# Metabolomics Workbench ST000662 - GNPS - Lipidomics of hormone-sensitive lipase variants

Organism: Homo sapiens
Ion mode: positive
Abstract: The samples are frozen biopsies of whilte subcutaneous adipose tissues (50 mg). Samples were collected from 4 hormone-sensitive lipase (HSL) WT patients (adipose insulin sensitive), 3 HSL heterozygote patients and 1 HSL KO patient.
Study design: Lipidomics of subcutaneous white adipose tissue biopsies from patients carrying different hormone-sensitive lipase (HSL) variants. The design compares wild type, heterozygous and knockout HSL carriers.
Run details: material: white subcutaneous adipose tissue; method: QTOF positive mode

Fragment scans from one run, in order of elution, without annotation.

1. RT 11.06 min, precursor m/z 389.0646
Strong [above 25% of base peak]: 195.0370, 116.9696
Weak [below 25%]: 371.0554, 389.0643, 134.9798, 152.9901, 329.0090

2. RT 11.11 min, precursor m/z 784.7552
Strong [above 25% of base peak]: 784.7523
Weak [below 25%]: 264.2689, 502.4961, 262.2528, 528.5110, 782.2609, 280.2623, 500.4800, 236.2365, 265.2699, 530.5295

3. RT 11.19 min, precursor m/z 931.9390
Strong [above 25% of base peak]: 632.5692, 604.5352, 631.5649, 603.5332
Weak [below 25%]: 630.5512, 634.5840, 914.8257, 602.5215, 633.5817, 606.5525, 629.5514, 601.5182, 605.5457, 644.6039, 880.7464, 660.6353, 687.6211, 896.7366, 672.6364, 658.5815, 646.6125, 928.9088, 659.6296

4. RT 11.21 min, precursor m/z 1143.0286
Strong [above 25% of base peak]: 1143.0221
Weak [below 25%]: 869.7599, 577.5181, 575.5018, 601.5179, 843.7430, 603.5329, 857.7595, 587.5036, 855.7430, 589.5186, 883.7781, 605.5464, 549.4863, 573.4875, 599.5037, 591.5323, 551.5057, 563.5029, 1126.0037, 561.4871, 841.7219, 831.7444, 615.5323, 613.5144, 897.7908, 886.7855, 565.5231, 860.7823, 547.4762, 845.7657, 579.5309, 862.7290, 578.5222, 851.7424, 885.7950

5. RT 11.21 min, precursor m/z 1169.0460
Strong [above 25% of base peak]: 1169.0408
Weak [below 25%]: 869.7608, 895.7740, 615.5333, 601.5201, 599.5014, 613.5189, 871.7786, 589.5189, 603.5334, 881.7614, 577.5189, 587.5008, 897.7888, 591.5316, 1152.0166, 575.5065, 883.7756, 851.7462, 605.5440, 886.7903, 573.4884, 617.5505, 867.7358, 855.7401, 339.2889, 912.8718, 888.8132, 885.7758, 912.7990

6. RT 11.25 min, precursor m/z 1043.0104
Strong [above 25% of base peak]: 1043.0085, 786.7692, 760.7542
Weak [below 25%]: 804.7795, 522.5247, 778.7643, 504.5133, 758.7386, 788.7814, 540.5332, 814.8038, 548.5383, 266.2835, 530.5317, 284.2953, 776.7477, 842.8273, 566.5482

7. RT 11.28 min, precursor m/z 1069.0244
Strong [above 25% of base peak]: 1069.0255, 786.7708
Weak [below 25%]: 812.7854, 804.7797, 784.7540, 788.7879, 649.6110, 522.5255, 675.6255, 647.5972, 577.5177, 504.5142, 814.8024, 605.5486, 830.7971, 548.5396, 591.5363, 661.6121, 619.5641, 633.5806, 563.5012, 540.5385, 530.5292, 840.8206, 689.6428, 802.7704, 266.2844, 806.7917, 621.5818, 760.7598, 948.8384, 635.5927, 566.5488, 550.5580

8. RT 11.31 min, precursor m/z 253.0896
Strong [above 25% of base peak]: 195.0371, 116.9694, 59.0650
Weak [below 25%]: 253.0901, 134.9795, 152.9896, 114.9534, 88.9381

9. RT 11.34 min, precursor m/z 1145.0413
Strong [above 25% of base peak]: 1145.0398
Weak [below 25%]: 871.7748, 577.5177, 615.5350, 589.5196, 603.5327, 601.5181, 591.5331, 675.6268, 575.5023, 605.5506, 845.7581, 857.7606, 677.6438, 551.5025, 565.5176, 843.7441, 1128.0118, 673.6119, 701.6421, 563.5021, 617.5519, 561.4879, 587.5048, 853.7642, 885.7885, 579.5332, 888.8005, 950.8564, 703.6584, 549.4895, 899.8090, 619.5683, 687.6268, 277.2533, 593.5519

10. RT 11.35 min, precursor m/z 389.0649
Strong [above 25% of base peak]: 195.0370, 116.9692
Weak [below 25%]: 371.0556, 134.9792, 389.0654, 152.9891, 329.0087

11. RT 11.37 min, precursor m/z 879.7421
Strong [above 25% of base peak]: 879.7447, 606.5520, 578.5219, 580.5351, 579.5297, 605.5474, 577.5189
Weak [below 25%]: 604.5358, 597.4850, 862.7873, 623.5020, 877.0151, 599.5002, 876.9498, 608.5659, 603.5333, 265.2529, 575.5049, 552.5053, 607.5588, 601.5185, 634.5845, 576.5053, 622.5861, 266.2577, 551.5023, 582.5396, 550.4899, 594.5506

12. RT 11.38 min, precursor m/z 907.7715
Strong [above 25% of base peak]: 907.7740, 606.5530
Weak [below 25%]: 605.5491, 608.5673, 607.5620, 634.5840, 625.5169, 578.5211, 577.5186, 633.5821, 604.5376, 603.5335, 890.8286, 904.8860, 620.6062, 580.5399, 904.9517, 579.5289, 623.5047, 619.6031

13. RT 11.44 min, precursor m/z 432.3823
Strong [above 25% of base peak]: 432.3831
Weak [below 25%]: 238.0877, 195.0367, 237.0834, 196.0389, 167.0972, 166.0944, 165.0905, 116.9688, 404.3574, 168.1006, 415.2518, 165.1181, 221.1433, 193.1116, 207.1275, 167.0706, 164.1166, 192.1109, 414.3724, 177.0924, 205.1201, 134.9793, 117.9707, 206.1261, 178.0951, 151.1025, 319.2461, 163.1106, 203.1333, 166.1188, 179.0947, 85.1029, 166.0636, 180.1025, 208.1370

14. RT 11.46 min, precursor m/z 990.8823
Strong [above 25% of base peak]: 691.6504, 690.6469, 604.5384, 605.5414, 689.6418, 603.5347
Weak [below 25%]: 693.6659, 688.6328, 973.9072, 692.6647, 661.6117, 717.6686, 633.5763, 987.7885, 576.5069, 577.5110, 687.6272, 632.5698, 663.6203, 719.6813, 716.6633, 662.6179, 606.5534, 607.5573, 575.5027, 718.6788, 265.2534, 631.5657, 660.6009, 689.4633, 715.6563, 578.5233, 266.2570, 426.4028, 988.9218, 955.8951

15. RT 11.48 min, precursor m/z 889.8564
Strong [above 25% of base peak]: 590.5211, 589.5174, 602.5215, 592.5370, 604.5379
Weak [below 25%]: 601.5175, 591.5337, 872.7792, 607.6027, 603.5327, 616.5363, 59.0638, 633.6182, 576.5049, 647.6335, 661.6519, 615.5259, 635.6270, 588.5066, 578.5229, 618.5486, 854.7603, 575.5015, 616.5044, 605.5480, 577.5179, 263.2336, 619.6027, 563.5204, 871.7863

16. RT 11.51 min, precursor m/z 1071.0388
Strong [above 25% of base peak]: 1071.0410
Weak [below 25%]: 788.7864, 814.7996, 786.7662, 842.8340, 806.7983, 832.8094, 816.8154, 522.5242, 870.8640, 804.7795, 550.5534, 504.5182, 760.7463, 604.5407, 532.5475, 758.7362, 690.6471, 730.7053, 548.5407, 540.5365, 1053.0121, 568.5657

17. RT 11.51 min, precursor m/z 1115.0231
Strong [above 25% of base peak]: 1115.0298, 575.5029
Weak [below 25%]: 577.5190, 857.7598, 603.5341, 549.4880, 841.7656, 1098.0591, 551.5031, 601.5182, 815.7472, 547.4723, 563.5371, 589.5555, 1097.0627, 591.5726, 829.7280, 1098.0061, 537.5263, 831.7409, 561.5234, 559.5128, 815.7949, 565.5604, 1054.8889, 587.5415, 843.7688, 993.8753, 786.7729, 1084.8593, 831.7610, 573.4847, 605.5480, 869.7880, 817.8207, 788.7816

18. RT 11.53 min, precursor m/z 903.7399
Strong [above 25% of base peak]: 604.5381, 603.5349
Weak [below 25%]: 602.5229, 606.5536, 886.7944, 605.5495, 601.5191, 630.5541, 265.2534, 900.9451, 647.6328, 576.5073, 339.2906, 578.5231, 266.2563

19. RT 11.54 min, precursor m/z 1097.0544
Strong [above 25% of base peak]: 1097.0543
Weak [below 25%]: 814.7990, 840.8144, 604.5344, 868.8484, 603.5324, 816.8196, 842.8326, 812.7852, 903.7367, 756.7245, 606.5522, 832.8132, 786.7690, 602.5237, 784.7556, 858.8276, 896.8799, 1093.5667, 870.8665, 601.5195, 605.5482, 578.5864, 550.5563, 728.6892, 886.8497, 860.8342, 548.5367, 1036.8859, 530.5303, 612.6141, 532.5469, 834.8094, 560.5837, 528.5208, 834.8445

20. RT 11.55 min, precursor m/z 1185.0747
Strong [above 25% of base peak]: 1185.0743
Weak [below 25%]: 601.5188, 603.5336, 885.7908, 605.5500, 883.7745, 911.8076, 1168.0450, 599.5038, 629.5494, 631.5645, 607.5657, 633.5812, 867.7833, 865.7679, 577.5194, 902.8101, 575.5038, 887.8107, 1181.2823, 261.2228, 341.3074, 263.2361

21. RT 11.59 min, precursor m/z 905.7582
Strong [above 25% of base peak]: 606.5526, 604.5381, 605.5485, 603.5339
Weak [below 25%]: 632.5680, 578.5213, 888.8077, 608.5658, 607.5618, 577.5163, 881.7542, 902.9513, 623.4987, 631.5632, 265.2525, 625.5154, 649.6414, 602.5188, 601.5187

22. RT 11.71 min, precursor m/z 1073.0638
Strong [above 25% of base peak]: 1073.0522, 816.8163
Weak [below 25%]: 844.8462, 788.7880, 834.8262, 872.8767, 760.7584, 732.7254, 862.8583, 606.6127, 692.6662, 806.7982, 522.5262, 588.6094, 578.5863, 690.6480, 560.5701, 100.1134, 624.6217, 1012.8768, 1012.8427, 504.5127, 266.2829, 1069.5057, 606.5472, 878.7249, 750.7333, 689.6467, 605.5403, 596.5920, 1069.6661, 878.9761

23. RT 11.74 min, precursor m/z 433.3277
Strong [above 25% of base peak]: 433.3307, 149.0238, 195.0354, 238.9999
Weak [below 25%]: 71.0898, 239.0915, 85.1029, 237.0831, 275.1615, 196.0415, 238.0879, 57.0765, 141.1658, 116.9683, 289.1803, 239.1539, 127.1489, 197.0428, 307.1852, 165.0891, 416.2480, 293.1767, 167.0971, 117.9722, 167.0330, 99.1191, 134.9835, 205.1188, 196.1021, 207.1045, 350.1365, 293.2018, 249.1776, 217.0102, 121.0286, 207.0406

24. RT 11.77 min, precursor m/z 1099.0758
Strong [above 25% of base peak]: 1099.0702
Weak [below 25%]: 842.8319, 816.8140, 870.8627, 844.8470, 814.8011, 758.7395, 860.8433, 786.7682, 743.6888, 834.8273, 898.8922, 606.6187, 730.7066, 745.7088, 862.8562, 578.5863, 588.6066, 629.5548, 560.5740, 586.5992, 624.6249, 872.8779, 832.8167, 718.6737, 888.8826, 717.6680, 601.5219

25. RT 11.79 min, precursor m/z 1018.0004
Strong [above 25% of base peak]: 718.6782, 604.5381, 717.6754, 603.5345
Weak [below 25%]: 720.6934, 716.6628, 719.6913, 632.5687, 715.6588, 744.6943, 576.5059, 1000.9333, 690.6465, 575.5031, 631.5648, 1014.7232, 688.6310, 746.7095, 689.6424, 743.6902, 660.6011, 687.6270, 745.7050, 659.5960, 265.2525, 716.3984

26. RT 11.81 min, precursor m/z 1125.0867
Strong [above 25% of base peak]: 1125.0875
Weak [below 25%]: 868.8456, 842.8315, 844.8447, 870.8635, 784.7546, 896.8752, 840.8163, 860.8453, 886.8561, 606.6180, 756.7208, 862.8570, 588.6088, 888.8769, 812.7855, 802.7607, 586.5917, 614.6240, 612.6060, 264.2675, 546.5265, 1121.4957

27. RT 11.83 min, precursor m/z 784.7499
Strong [above 25% of base peak]: 784.7504
Weak [below 25%]: 264.2680, 528.5117, 502.4976, 262.2529, 263.2567, 501.4860, 500.4792, 511.4641, 539.4965, 530.5213, 527.5057, 265.2719, 510.4590, 236.2369, 524.4730, 511.4006, 280.2645, 782.2852

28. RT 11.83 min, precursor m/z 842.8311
Strong [above 25% of base peak]: 842.8308
Weak [below 25%]: 264.2681, 586.5911, 614.6234, 545.4557, 236.2363, 825.6950, 547.4703, 597.4874, 571.4702, 521.4545, 599.5018, 840.1597, 364.3572, 250.2540, 625.5136

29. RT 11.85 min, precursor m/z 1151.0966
Strong [above 25% of base peak]: 1151.0978
Weak [below 25%]: 868.8461, 870.8598, 894.8650, 896.8789, 810.7684, 866.8295, 782.7392, 886.8557, 888.8763, 872.8741, 844.8475, 612.6100, 606.6146, 828.7792, 614.6290, 588.6053, 586.5884, 912.8828, 784.7509, 604.6007, 1147.4830, 894.7721, 1147.4404

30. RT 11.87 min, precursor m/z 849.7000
Strong [above 25% of base peak]: 576.5074, 550.4920, 549.4879, 575.5037, 578.5224, 604.5385, 552.5067
Weak [below 25%]: 577.5187, 551.5030, 603.5342, 832.7479, 548.4756, 847.0778, 547.4708, 265.2537, 814.7372, 574.6812, 263.2379, 606.5536, 266.2571
